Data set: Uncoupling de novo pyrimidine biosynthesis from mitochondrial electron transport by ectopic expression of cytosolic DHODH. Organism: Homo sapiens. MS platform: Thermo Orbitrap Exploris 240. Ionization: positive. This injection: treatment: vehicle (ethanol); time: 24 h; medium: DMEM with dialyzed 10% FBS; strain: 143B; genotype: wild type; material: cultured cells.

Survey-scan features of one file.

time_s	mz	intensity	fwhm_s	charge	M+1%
670	854.337	7.4e4	6	-	-
671	775.284	7.5e4	25	-	-
671	852.383	1.3e5	5	-	-
671	213.095	8.9e4	6	-	-
671	776.877	7.8e4	8	-	-
672	542.005	1.6e5	12	-	-
672	240.144	1.5e5	36	-	-
672	813.728	1.1e5	8	-	-
672	705.223	1.0e5	9	-	-
672	860.767	1.0e5	7	-	-
672	464.018	9.5e4	10	-	-
672	780.220	9.4e4	19	-	-
672	98.060	7.0e4	67	-	-
673	304.067	3.9e5	10	-	-
673	360.033	2.3e5	8	-	-
673	555.147	1.6e5	8	-	-
673	276.072	1.4e5	8	-	-
673	813.866	1.2e5	26	-	-
673	845.370	1.1e5	10	-	-
673	425.141	1.1e5	7	-	-
673	739.951	1.0e5	6	-	-
673	286.056	9.6e4	10	-	-
673	895.053	9.6e4	10	-	-
673	777.795	8.2e4	7	-	-
673	258.061	7.5e4	6	-	-
674	665.129	2.4e5	7	-	-
674	366.041	2.3e5	11	-	-
674	520.023	2.2e5	11	-	-
674	257.153	1.5e5	33	-	-
674	644.147	1.3e5	8	-	-
674	778.393	1.1e5	5	-	-
675	468.183	3.9e5	7	-	-
675	666.130	1.8e5	8	1	28
675	158.165	1.8e5	46	-	-
675	852.334	1.7e5	15	-	-
675	114.091	1.3e5	366	-	-
675	815.639	1.2e5	14	-	-
675	746.086	8.3e4	11	-	-
676	188.176	3.0e5	35	-	-
676	779.611	1.8e5	6	-	-
